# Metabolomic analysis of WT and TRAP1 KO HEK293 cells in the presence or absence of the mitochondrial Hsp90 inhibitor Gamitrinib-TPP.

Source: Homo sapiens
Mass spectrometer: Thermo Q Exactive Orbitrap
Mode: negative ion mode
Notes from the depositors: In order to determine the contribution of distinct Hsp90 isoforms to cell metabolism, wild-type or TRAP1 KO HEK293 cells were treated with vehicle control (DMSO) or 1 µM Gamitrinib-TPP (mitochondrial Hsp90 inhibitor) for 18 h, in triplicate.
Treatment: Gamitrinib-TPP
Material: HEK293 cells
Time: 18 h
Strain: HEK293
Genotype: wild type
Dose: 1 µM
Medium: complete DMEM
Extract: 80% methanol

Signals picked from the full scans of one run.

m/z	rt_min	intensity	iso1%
588.078	14.36	8.0e4	-
320.914	14.36	5.1e4	-
138.980	14.36	4.6e4	-
380.935	14.36	4.2e4	-
209.030	14.36	3.9e4	-
273.483	14.36	3.8e4	-
161.036	14.36	3.1e4	-
298.932	14.38	1.9e5	-
607.178	14.38	1.5e5	27
325.065	14.38	1.2e5	-
423.043	14.38	6.1e4	-
479.038	14.38	3.8e4	-
154.026	14.38	3.2e4	-
200.955	14.38	3.1e4	-
520.994	14.38	3.0e4	-
502.984	14.38	2.9e4	-
75.773	14.38	2.9e4	-
480.829	14.38	2.8e4	-
335.903	14.38	2.5e4	-
539.005	14.40	5.0e4	-
380.869	14.40	4.3e4	-
276.932	14.40	3.6e4	-
418.891	14.40	3.5e4	-
156.013	14.40	2.9e4	-
408.892	14.40	2.9e4	-
159.030	14.40	2.7e4	-
210.932	14.42	8.1e4	-
217.980	14.42	6.2e4	-
400.067	14.42	6.1e4	-
364.961	14.42	5.8e4	-
294.906	14.42	5.7e4	-
478.829	14.42	3.7e4	-
305.024	14.42	3.2e4	-
418.836	14.42	2.8e4	-
182.046	14.42	2.5e4	-
282.958	14.45	1.0e5	-
358.870	14.45	4.9e4	-
316.888	14.45	3.9e4	-
184.938	14.45	3.5e4	-
164.957	14.45	3.0e4	-
410.879	14.45	2.6e4	-
372.883	14.45	2.5e4	-
136.008	14.47	6.9e4	-
243.062	14.47	3.6e4	-
274.907	14.47	3.1e4	-
278.932	14.47	2.9e4	-
128.072	14.47	2.6e4	-
208.935	14.49	2.0e5	-
276.895	14.49	1.0e5	-
334.928	14.49	3.0e4	-
353.005	14.49	3.0e4	-
359.050	14.49	2.8e4	-
132.954	14.49	2.7e4	-
238.911	14.51	4.8e4	-
516.814	14.51	3.9e4	-
292.946	14.51	2.6e4	-
209.934	14.51	2.3e4	-
289.068	14.53	1.2e5	-
340.931	14.53	8.2e4	-
283.055	14.53	3.9e4	-
219.176	14.53	2.7e4	-
262.954	14.56	2.1e5	-
471.066	14.56	1.4e5	-
271.058	14.56	3.2e4	-
316.878	14.56	3.2e4	-
229.047	14.58	2.4e5	-
205.035	14.58	8.9e4	-
359.040	14.58	4.4e4	-
418.918	14.58	2.7e4	-
322.930	14.60	3.0e5	12
228.921	14.60	9.8e4	-
400.907	14.60	5.7e4	-
98.967	14.60	4.8e4	-
287.954	14.62	5.1e4	-
210.973	14.62	4.3e4	-
160.062	14.62	2.6e4	-
324.919	14.64	1.1e5	-
358.860	14.64	7.1e4	-
366.927	14.64	5.4e4	-
320.904	14.64	3.7e4	-
246.957	14.64	3.0e4	-
387.036	14.64	2.7e4	-
269.039	14.64	2.7e4	-
352.851	14.64	2.5e4	-
288.950	14.67	1.9e5	-
238.901	14.67	1.7e5	-
186.965	14.67	1.1e5	-
336.878	14.67	1.0e5	-
345.025	14.67	6.6e4	-
336.869	14.67	5.3e4	-
246.949	14.67	4.6e4	-
292.959	14.67	2.6e4	-
254.875	14.67	2.3e4	-
314.896	14.69	9.5e4	-
148.965	14.69	7.3e4	-
260.883	14.69	4.2e4	-
188.957	14.69	2.4e4	-
111.031	14.69	2.4e4	-
200.945	14.71	1.5e5	-
334.958	14.71	1.5e5	-
